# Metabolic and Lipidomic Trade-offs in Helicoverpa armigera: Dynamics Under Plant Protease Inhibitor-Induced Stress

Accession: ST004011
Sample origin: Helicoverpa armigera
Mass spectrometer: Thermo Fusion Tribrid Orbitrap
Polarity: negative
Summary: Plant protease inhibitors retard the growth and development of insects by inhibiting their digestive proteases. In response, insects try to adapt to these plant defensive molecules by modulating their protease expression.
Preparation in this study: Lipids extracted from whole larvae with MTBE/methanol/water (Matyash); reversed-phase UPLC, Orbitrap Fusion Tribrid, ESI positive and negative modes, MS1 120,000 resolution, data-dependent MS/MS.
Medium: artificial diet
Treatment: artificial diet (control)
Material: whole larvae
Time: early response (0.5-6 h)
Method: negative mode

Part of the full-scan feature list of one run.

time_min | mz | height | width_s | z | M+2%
4.38 | 283.228 | 1.1e4 | 36 | - | -
4.38 | 844.801 | 9.8e3 | 44 | - | -
4.41 | 576.864 | 3.1e4 | 115 | - | -
4.41 | 644.851 | 2.6e4 | 64 | 1 | -
4.41 | 464.314 | 1.6e4 | 15 | - | -
4.41 | 592.836 | 8.8e3 | 101 | - | -
4.41 | 848.812 | 8.6e3 | 53 | - | -
4.41 | 870.804 | 8.4e3 | 32 | - | -
4.43 | 436.192 | 3.3e4 | 22 | 1 | -
4.43 | 719.859 | 9.4e3 | 41 | - | -
4.46 | 301.217 | 1.1e4 | 17 | - | -
4.46 | 600.853 | 1.1e4 | 121 | - | -
4.46 | 452.871 | 1.0e4 | 82 | - | -
4.46 | 435.894 | 9.1e3 | 121 | - | -
4.46 | 548.788 | 8.5e3 | 124 | - | -
4.47 | 471.348 | 2.5e4 | 14 | 1 | -
4.47 | 928.834 | 8.7e3 | 57 | - | -
4.50 | 410.273 | 2.4e4 | 15 | 1 | -
4.50 | 508.876 | 2.4e4 | 117 | - | -
4.50 | 257.176 | 1.1e4 | 287 | - | -
4.54 | 725.427 | 1.2e4 | 14 | 1 | -
4.54 | 520.859 | 8.6e3 | 140 | - | -
4.56 | 572.852 | 3.3e4 | 115 | - | -
4.56 | 598.854 | 2.7e4 | 121 | 1 | -
4.56 | 876.560 | 9.9e3 | 34 | 1 | -
4.59 | 773.448 | 5.5e4 | 14 | 1 | 21
4.59 | 727.443 | 2.2e4 | 14 | 1 | -
4.59 | 489.307 | 1.1e4 | 28 | - | -
4.59 | 560.886 | 1.1e4 | 98 | - | -
4.59 | 444.312 | 1.1e4 | 17 | - | -
4.59 | 610.828 | 8.7e3 | 37 | - | -
4.61 | 763.419 | 1.9e4 | 13 | 1 | 36
4.61 | 261.134 | 1.3e4 | 426 | - | -
4.61 | 588.825 | 9.7e3 | 65 | - | -
4.61 | 533.326 | 9.4e3 | 15 | - | -
4.63 | 531.883 | 9.1e3 | 119 | - | -
4.66 | 422.140 | 6.3e4 | 16 | 1 | -
4.66 | 447.307 | 2.3e4 | 14 | - | -
4.66 | 706.811 | 9.0e3 | 30 | - | -
4.66 | 608.326 | 8.5e3 | 29 | - | -
4.68 | 377.142 | 7.1e4 | 14 | 1 | -
4.68 | 406.145 | 2.5e4 | 16 | - | -
4.71 | 806.216 | 3.5e4 | 15 | 1 | 19
4.71 | 338.270 | 2.8e4 | 13 | 1 | -
4.71 | 378.151 | 1.9e4 | 16 | - | -
4.71 | 717.506 | 1.3e4 | 15 | 1 | -
4.71 | 344.280 | 1.3e4 | 10 | - | -
4.71 | 438.874 | 1.1e4 | 105 | - | -
4.71 | 370.886 | 1.1e4 | 80 | - | -
4.71 | 448.859 | 1.0e4 | 192 | - | -
4.71 | 673.875 | 9.9e3 | 43 | - | -
4.71 | 391.896 | 8.5e3 | 58 | - | -
4.74 | 476.278 | 5.1e4 | 7 | - | -
4.74 | 334.252 | 2.8e4 | 10 | - | -
4.74 | 609.401 | 9.7e3 | 15 | - | -
4.77 | 611.299 | 5.9e4 | 12 | 1 | 28
4.77 | 277.217 | 4.9e4 | 22 | 1 | -
4.77 | 689.315 | 2.0e4 | 14 | 1 | -
4.77 | 735.306 | 1.2e4 | 12 | 1 | -
4.80 | 858.550 | 5.0e4 | 26 | 1 | 15
4.80 | 638.318 | 2.1e4 | 12 | 1 | -
4.80 | 908.299 | 1.5e4 | 20 | 1 | -
4.80 | 854.519 | 1.4e4 | 14 | 1 | -
4.80 | 340.285 | 1.3e4 | 18 | - | -
4.83 | 636.349 | 7.7e4 | 14 | 1 | -
4.83 | 704.336 | 4.8e4 | 16 | 1 | -
4.83 | 772.324 | 3.0e4 | 16 | 1 | -
4.83 | 840.312 | 2.1e4 | 18 | 1 | -
4.83 | 874.545 | 2.0e4 | 33 | 1 | -
4.83 | 356.205 | 8.5e3 | 14 | - | -
4.86 | 475.190 | 2.5e4 | 22 | - | -
4.86 | 611.165 | 1.6e4 | 20 | - | -
4.86 | 326.270 | 1.5e4 | 20 | - | -
4.86 | 340.218 | 1.4e4 | 23 | - | -
4.86 | 558.333 | 1.2e4 | 11 | - | -
4.86 | 747.140 | 8.8e3 | 20 | - | -
4.86 | 631.401 | 8.5e3 | 11 | - | -
4.89 | 723.409 | 3.5e4 | 18 | 1 | -
4.89 | 837.402 | 2.8e4 | 14 | 1 | -
4.89 | 759.386 | 2.8e4 | 16 | 1 | -
4.89 | 745.453 | 2.5e4 | 14 | 1 | -
4.89 | 543.177 | 1.8e4 | 20 | - | -
4.91 | 856.535 | 3.3e4 | 37 | 1 | -
4.91 | 719.522 | 2.7e4 | 23 | 1 | -
4.91 | 739.454 | 1.6e4 | 22 | 1 | -
4.91 | 679.153 | 1.0e4 | 23 | - | -
4.91 | 677.404 | 9.9e3 | 14 | - | -
4.91 | 640.638 | 9.2e3 | 14 | - | -
4.95 | 471.242 | 3.3e4 | 18 | 1 | -
4.95 | 813.410 | 2.3e4 | 15 | 1 | -
4.95 | 701.463 | 2.1e4 | 16 | - | -
4.95 | 768.482 | 1.3e4 | 44 | - | -
4.95 | 738.345 | 1.1e4 | 13 | - | -
4.98 | 740.438 | 8.2e4 | 16 | 1 | 13
4.98 | 771.421 | 3.2e4 | 18 | - | -
4.98 | 927.657 | 2.8e4 | 16 | 1 | -
4.98 | 949.605 | 2.7e4 | 13 | 1 | -
4.98 | 725.439 | 2.5e4 | 18 | 1 | -
4.98 | 763.203 | 2.4e4 | 13 | 1 | -
4.98 | 779.450 | 1.9e4 | 13 | 1 | -
4.98 | 883.631 | 1.8e4 | 11 | - | -
4.98 | 714.405 | 1.6e4 | 18 | 1 | -
4.98 | 770.498 | 1.6e4 | 33 | - | -
4.98 | 754.339 | 1.4e4 | 11 | - | -
4.98 | 299.223 | 1.4e4 | 16 | - | -
4.98 | 793.279 | 1.2e4 | 15 | - | -
4.98 | 489.278 | 1.2e4 | 22 | - | -
4.98 | 372.901 | 1.2e4 | 103 | - | -
4.98 | 1141.711 | 1.1e4 | 15 | 1 | -
4.98 | 626.345 | 1.1e4 | 9 | - | -
4.98 | 752.438 | 9.5e3 | 13 | - | -
4.98 | 737.346 | 8.5e3 | 13 | - | -
5.01 | 339.215 | 6.8e4 | 25 | - | -
5.01 | 698.287 | 6.2e4 | 11 | 1 | -
5.01 | 671.268 | 5.1e4 | 13 | 1 | 33
5.01 | 407.202 | 2.8e4 | 25 | - | -
5.01 | 353.130 | 2.8e4 | 16 | - | -
5.01 | 795.436 | 2.0e4 | 13 | 1 | -
5.01 | 721.453 | 1.5e4 | 20 | 1 | -
5.01 | 963.425 | 1.5e4 | 11 | - | -
5.01 | 775.306 | 1.3e4 | 9 | - | -
5.01 | 479.310 | 1.3e4 | 13 | - | -
5.01 | 328.903 | 1.2e4 | 116 | - | -
5.01 | 226.966 | 1.2e4 | 79 | - | -
5.01 | 384.884 | 1.1e4 | 27 | - | -
5.01 | 395.114 | 9.4e3 | 16 | - | -
5.01 | 788.509 | 9.0e3 | 125 | - | -
5.01 | 798.444 | 8.7e3 | 13 | - | -
5.04 | 472.364 | 6.2e4 | 16 | 1 | -
5.04 | 394.890 | 4.5e4 | 235 | - | -
5.04 | 538.333 | 3.9e4 | 13 | 1 | -
5.04 | 623.454 | 3.8e4 | 41 | - | -
5.04 | 343.122 | 3.1e4 | 18 | - | -
5.04 | 325.132 | 2.2e4 | 16 | - | -
5.04 | 559.342 | 2.1e4 | 15 | - | -
5.04 | 328.127 | 2.0e4 | 18 | 1 | -
5.04 | 466.302 | 1.8e4 | 13 | - | -
5.04 | 563.289 | 1.4e4 | 13 | - | -
5.04 | 346.101 | 1.3e4 | 16 | - | -
5.04 | 653.428 | 1.1e4 | 11 | - | -
5.04 | 608.339 | 1.0e4 | 16 | - | -
5.04 | 414.135 | 1.0e4 | 18 | - | -
5.04 | 373.127 | 1.0e4 | 9 | - | -
5.04 | 509.331 | 9.7e3 | 25 | - | -
5.04 | 429.150 | 8.6e3 | 147 | - | -
5.04 | 552.334 | 8.5e3 | 9 | - | -
5.04 | 318.774 | 8.4e3 | 20 | - | -
5.07 | 242.943 | 6.5e4 | 162 | - | -
5.07 | 328.135 | 4.6e4 | 23 | 1 | -
5.07 | 594.378 | 4.1e4 | 16 | 1 | -
5.07 | 361.163 | 3.6e4 | 20 | - | -
5.07 | 356.129 | 3.2e4 | 29 | - | -
5.07 | 462.878 | 2.6e4 | 230 | - | -
5.07 | 283.264 | 2.3e4 | 22 | - | -
5.07 | 294.953 | 1.7e4 | 115 | - | -
5.07 | 553.270 | 1.6e4 | 23 | - | -
5.07 | 447.909 | 1.4e4 | 147 | - | -
5.07 | 327.290 | 1.4e4 | 16 | - | -
5.07 | 304.914 | 1.3e4 | 99 | - | -
5.07 | 484.954 | 1.3e4 | 56 | - | -
5.07 | 725.485 | 1.3e4 | 25 | - | -
5.07 | 540.352 | 1.2e4 | 16 | - | -
5.07 | 429.286 | 1.1e4 | 16 | - | -
5.07 | 541.205 | 9.5e3 | 23 | - | -
5.07 | 446.289 | 9.1e3 | 9 | - | -
5.10 | 607.459 | 4.3e4 | 108 | - | -
5.10 | 227.201 | 1.5e4 | 23 | - | -
5.10 | 398.886 | 8.5e3 | 169 | - | -
5.10 | 352.912 | 8.4e3 | 16 | - | -
5.13 | 368.889 | 3.1e4 | 119 | - | -
5.13 | 481.299 | 1.5e4 | 9 | - | -
5.13 | 482.957 | 1.4e4 | 36 | - | -
5.13 | 506.861 | 1.3e4 | 96 | - | -
5.13 | 375.267 | 1.3e4 | 18 | - | -
5.16 | 370.296 | 4.4e4 | 14 | 1 | -
5.16 | 360.267 | 3.4e4 | 16 | 1 | 38
5.16 | 300.902 | 1.4e4 | 166 | - | -
5.16 | 835.430 | 1.4e4 | 20 | 1 | -
5.16 | 481.263 | 1.4e4 | 18 | - | -
5.16 | 516.918 | 1.3e4 | 64 | - | -
5.16 | 349.241 | 8.4e3 | 18 | - | -
5.19 | 436.877 | 3.1e4 | 115 | - | -
5.19 | 637.432 | 2.2e4 | 54 | 1 | -
5.19 | 624.456 | 1.5e4 | 46 | - | -
5.19 | 606.256 | 9.9e3 | 12 | - | -
5.22 | 548.297 | 5.3e4 | 18 | 1 | -
5.22 | 704.337 | 3.5e4 | 16 | 1 | -
5.22 | 616.284 | 3.4e4 | 18 | 1 | -
5.22 | 684.272 | 2.6e4 | 16 | - | -
5.22 | 752.259 | 2.2e4 | 14 | - | -
5.22 | 840.312 | 1.8e4 | 18 | 1 | -
5.22 | 820.247 | 1.6e4 | 20 | 1 | -
5.22 | 521.340 | 1.3e4 | 30 | - | -
5.22 | 737.357 | 1.1e4 | 14 | - | -
5.22 | 976.286 | 1.1e4 | 14 | - | -
5.22 | 366.301 | 9.9e3 | 12 | - | -
5.25 | 365.231 | 3.2e4 | 18 | 1 | -
5.25 | 772.324 | 2.8e4 | 16 | 1 | -
5.25 | 640.370 | 2.6e4 | 12 | 1 | -
5.25 | 352.285 | 2.1e4 | 16 | - | -
5.28 | 426.301 | 7.6e4 | 14 | 1 | -
5.28 | 691.368 | 2.9e4 | 16 | 1 | -
5.28 | 433.218 | 1.4e4 | 20 | - | -
5.28 | 759.355 | 1.1e4 | 11 | - | -
5.28 | 888.234 | 9.7e3 | 18 | - | -
5.31 | 428.187 | 1.2e4 | 44 | - | -
5.31 | 360.974 | 1.1e4 | 36 | - | -
5.31 | 569.193 | 8.4e3 | 20 | - | -
5.34 | 474.192 | 1.9e4 | 14 | - | -
5.34 | 412.192 | 1.9e4 | 46 | - | -
5.34 | 501.205 | 1.2e4 | 16 | - | -
5.34 | 464.163 | 9.9e3 | 9 | - | -
5.37 | 602.348 | 4.7e4 | 12 | 1 | -
5.37 | 539.352 | 3.6e4 | 12 | - | -
5.37 | 667.265 | 2.2e4 | 14 | - | -
5.37 | 496.949 | 1.1e4 | 95 | - | -
5.40 | 708.827 | 2.2e4 | 101 | - | -
5.40 | 583.884 | 1.7e4 | 102 | - | -
5.42 | 506.325 | 3.3e4 | 21 | 1 | -
5.42 | 508.340 | 2.7e4 | 18 | 1 | -
5.42 | 398.140 | 1.2e4 | 12 | - | -
5.42 | 459.884 | 8.9e3 | 77 | - | -
5.45 | 353.142 | 1.8e4 | 20 | - | -
5.45 | 574.848 | 1.4e4 | 98 | - | -
5.45 | 603.427 | 1.4e4 | 80 | - | -
5.45 | 662.829 | 1.2e4 | 66 | - | -
5.45 | 844.802 | 1.1e4 | 34 | - | -
5.45 | 516.847 | 8.7e3 | 163 | - | -
5.48 | 640.839 | 2.9e4 | 101 | - | -
5.48 | 409.296 | 2.1e4 | 14 | - | -
5.48 | 486.307 | 1.5e4 | 18 | - | -
5.48 | 638.824 | 1.1e4 | 68 | - | -
5.48 | 706.811 | 1.1e4 | 45 | - | -
5.48 | 463.896 | 1.0e4 | 54 | - | -
5.48 | 480.801 | 9.4e3 | 81 | - | -
5.48 | 747.482 | 9.3e3 | 30 | - | -
5.51 | 564.936 | 1.1e4 | 52 | - | -
5.51 | 730.815 | 9.5e3 | 57 | - | -
5.54 | 467.265 | 1.6e4 | 16 | - | -
5.54 | 464.878 | 1.3e4 | 210 | - | -
5.54 | 624.869 | 9.7e3 | 46 | - | -
5.54 | 918.806 | 8.9e3 | 27 | - | -
5.54 | 689.355 | 8.8e3 | 7 | - | -
5.57 | 850.818 | 2.1e4 | 30 | - | -
5.57 | 498.915 | 1.9e4 | 187 | - | -
5.57 | 634.890 | 1.5e4 | 96 | - | -
5.57 | 725.876 | 1.5e4 | 23 | - | -
5.57 | 367.264 | 1.3e4 | 14 | - | -
5.57 | 531.276 | 1.1e4 | 14 | - | -
5.57 | 311.201 | 1.0e4 | 99 | - | -
5.57 | 428.961 | 9.9e3 | 103 | - | -
5.60 | 782.831 | 3.3e4 | 34 | - | -
5.60 | 740.846 | 2.2e4 | 34 | - | -
5.60 | 622.792 | 1.8e4 | 171 | - | -
5.60 | 445.190 | 1.7e4 | 18 | - | -
5.60 | 690.780 | 1.6e4 | 52 | - | -
5.60 | 808.834 | 1.5e4 | 34 | - | -
5.60 | 594.865 | 1.3e4 | 34 | - | -
5.60 | 743.437 | 1.2e4 | 9 | 1 | -
5.60 | 644.422 | 1.0e4 | 44 | - | -
5.60 | 668.840 | 9.5e3 | 30 | - | -
5.60 | 616.775 | 9.5e3 | 21 | - | -
5.63 | 718.855 | 6.1e4 | 95 | 1 | -
5.63 | 429.195 | 6.1e4 | 20 | 1 | -
5.63 | 792.860 | 4.6e4 | 30 | 1 | -
5.63 | 350.843 | 3.4e4 | 79 | - | -
5.63 | 860.847 | 2.4e4 | 28 | - | -
5.63 | 253.217 | 2.1e4 | 18 | - | -
5.63 | 667.532 | 1.4e4 | 20 | - | -
5.63 | 928.835 | 1.3e4 | 36 | - | -
5.63 | 758.768 | 1.1e4 | 30 | - | -
5.63 | 772.802 | 1.1e4 | 52 | - | -
5.63 | 684.833 | 9.3e3 | 45 | - | -
5.63 | 616.845 | 8.9e3 | 140 | - | -
5.66 | 786.843 | 4.0e4 | 30 | - | -
5.66 | 362.941 | 3.6e4 | 198 | - | -
5.66 | 672.859 | 3.1e4 | 99 | - | -
5.66 | 495.315 | 2.3e4 | 14 | 1 | -
5.66 | 734.829 | 1.9e4 | 34 | - | -
5.66 | 854.830 | 1.8e4 | 34 | - | -
5.66 | 776.814 | 1.7e4 | 34 | - | -
5.66 | 512.359 | 1.5e4 | 16 | - | -
5.66 | 802.816 | 1.1e4 | 18 | - | -
5.66 | 226.966 | 1.1e4 | 91 | - | -
5.66 | 784.828 | 1.1e4 | 78 | - | -
5.66 | 702.877 | 8.9e3 | 41 | - | -
5.69 | 260.873 | 3.3e4 | 113 | - | -
5.69 | 500.208 | 2.9e4 | 14 | - | -
5.69 | 587.299 | 1.9e4 | 18 | 1 | -
5.69 | 614.318 | 1.6e4 | 28 | - | -
5.69 | 716.840 | 1.6e4 | 43 | - | -
5.69 | 568.195 | 1.3e4 | 14 | - | -
5.69 | 299.098 | 1.1e4 | 46 | - | -
5.69 | 860.565 | 1.1e4 | 23 | 1 | -
5.69 | 876.560 | 1.0e4 | 74 | - | -
5.69 | 665.316 | 1.0e4 | 9 | - | -
5.69 | 490.179 | 9.8e3 | 11 | - | -
5.69 | 673.875 | 9.3e3 | 45 | - | -
5.69 | 876.821 | 9.1e3 | 28 | - | -
5.69 | 922.817 | 8.9e3 | 28 | - | -
5.72 | 853.296 | 2.0e4 | 14 | - | -
5.72 | 566.903 | 1.8e4 | 166 | - | -
5.72 | 460.304 | 1.3e4 | 16 | - | -
5.72 | 989.270 | 1.2e4 | 12 | - | -
5.72 | 642.836 | 1.0e4 | 112 | - | -
5.75 | 649.333 | 4.5e4 | 14 | 1 | -
5.75 | 717.321 | 2.6e4 | 14 | 1 | -
5.75 | 785.308 | 2.0e4 | 16 | 1 | -
5.75 | 921.283 | 1.4e4 | 11 | - | -
5.78 | 455.211 | 2.4e4 | 27 | 1 | -
5.78 | 438.207 | 1.1e4 | 30 | - | -
5.81 | 322.913 | 3.1e4 | 124 | - | -
5.81 | 454.202 | 2.1e4 | 23 | - | -
5.81 | 474.286 | 1.8e4 | 34 | - | -
5.81 | 715.370 | 1.4e4 | 12 | - | -
5.81 | 394.323 | 1.0e4 | 12 | - | -
5.81 | 457.317 | 9.6e3 | 18 | - | -
5.84 | 523.364 | 4.4e4 | 18 | 1 | -
5.84 | 721.537 | 3.6e4 | 38 | 1 | 13
5.84 | 418.830 | 3.2e4 | 81 | - | -
5.84 | 236.105 | 2.4e4 | 37 | - | -
5.84 | 526.876 | 2.2e4 | 78 | - | -
5.84 | 396.891 | 2.0e4 | 201 | - | -
5.84 | 551.182 | 2.0e4 | 25 | - | -
5.84 | 322.904 | 1.9e4 | 60 | - | -
5.84 | 328.168 | 1.5e4 | 16 | - | -
5.84 | 823.132 | 1.1e4 | 38 | - | -
5.84 | 915.371 | 9.6e3 | 14 | - | -
5.84 | 847.382 | 8.4e3 | 43 | - | -
5.87 | 309.170 | 4.7e4 | 46 | 1 | 46
5.87 | 398.132 | 4.3e4 | 11 | 1 | 33
5.87 | 400.909 | 4.2e4 | 88 | - | -
5.87 | 405.161 | 3.7e4 | 20 | 1 | -
5.87 | 457.112 | 3.7e4 | 12 | - | -
5.87 | 609.474 | 3.1e4 | 51 | 1 | -
5.87 | 390.901 | 3.1e4 | 90 | - | -
5.87 | 455.112 | 2.9e4 | 12 | - | -
5.87 | 285.243 | 2.8e4 | 23 | - | -
5.87 | 454.113 | 2.7e4 | 12 | - | -
5.87 | 451.114 | 2.5e4 | 11 | - | -
5.87 | 329.152 | 2.4e4 | 11 | - | -
5.87 | 643.419 | 2.3e4 | 43 | - | -
5.87 | 554.805 | 2.3e4 | 102 | - | -
5.87 | 254.926 | 2.3e4 | 154 | - | -
5.87 | 325.184 | 2.2e4 | 23 | - | -
5.87 | 456.113 | 2.1e4 | 12 | - | -
5.87 | 543.299 | 1.9e4 | 14 | - | -
5.87 | 459.115 | 1.9e4 | 11 | - | -
5.87 | 254.917 | 1.9e4 | 56 | - | -
5.87 | 458.879 | 1.7e4 | 97 | - | -
5.87 | 299.919 | 1.5e4 | 18 | - | -
5.87 | 412.289 | 1.5e4 | 16 | - | -
5.87 | 711.407 | 1.5e4 | 37 | - | -
5.87 | 534.154 | 1.4e4 | 14 | - | -
5.87 | 687.157 | 1.3e4 | 40 | - | -
5.87 | 695.521 | 1.3e4 | 34 | 1 | -
5.87 | 749.128 | 1.3e4 | 26 | - | -
5.87 | 414.127 | 1.2e4 | 12 | - | -
5.87 | 619.170 | 1.2e4 | 31 | - | -
5.87 | 625.469 | 1.1e4 | 30 | - | -
5.87 | 681.140 | 1.1e4 | 21 | - | -
5.87 | 538.148 | 1.1e4 | 16 | - | -
5.87 | 817.115 | 1.1e4 | 18 | - | -
5.87 | 755.144 | 9.9e3 | 35 | - | -
5.87 | 257.052 | 9.8e3 | 41 | - | -
5.90 | 325.238 | 5.9e4 | 18 | 1 | -
5.90 | 473.282 | 5.4e4 | 36 | - | -
5.90 | 642.395 | 4.6e4 | 12 | 1 | -
5.90 | 265.148 | 4.3e4 | 20 | - | -
5.90 | 347.220 | 3.8e4 | 16 | 1 | -
5.90 | 609.510 | 3.0e4 | 16 | 1 | -
5.90 | 466.166 | 2.8e4 | 16 | - | -
5.90 | 486.818 | 2.5e4 | 159 | - | -
5.90 | 559.473 | 2.3e4 | 14 | - | -
5.90 | 332.922 | 2.3e4 | 115 | - | -
5.90 | 587.431 | 2.2e4 | 47 | 1 | -
5.90 | 390.892 | 2.2e4 | 65 | - | -
5.90 | 453.112 | 2.0e4 | 11 | - | -
5.90 | 697.445 | 2.0e4 | 20 | 1 | -
5.90 | 485.258 | 1.4e4 | 20 | - | -
5.90 | 606.136 | 1.3e4 | 18 | - | -
5.90 | 699.461 | 1.3e4 | 23 | 1 | -
5.90 | 518.915 | 1.2e4 | 70 | - | -
5.90 | 507.315 | 1.1e4 | 23 | - | -
5.90 | 711.506 | 1.0e4 | 21 | - | -
5.90 | 481.353 | 9.6e3 | 38 | - | -
5.90 | 405.267 | 8.9e3 | 14 | - | -
5.90 | 662.841 | 8.5e3 | 40 | - | -
5.93 | 468.896 | 5.9e4 | 212 | 1 | -
5.93 | 603.113 | 5.0e4 | 14 | 1 | 12
5.93 | 338.197 | 4.9e4 | 49 | - | -
5.93 | 361.163 | 4.8e4 | 23 | 1 | -
5.93 | 395.153 | 4.7e4 | 23 | 1 | -
5.93 | 377.163 | 3.8e4 | 18 | 1 | -
5.93 | 707.474 | 3.4e4 | 21 | 1 | -
5.93 | 513.063 | 2.7e4 | 14 | - | -
5.93 | 447.145 | 2.3e4 | 16 | - | -
5.93 | 608.462 | 1.8e4 | 95 | - | -
5.93 | 328.861 | 1.7e4 | 89 | - | -
5.93 | 379.921 | 1.4e4 | 156 | - | -
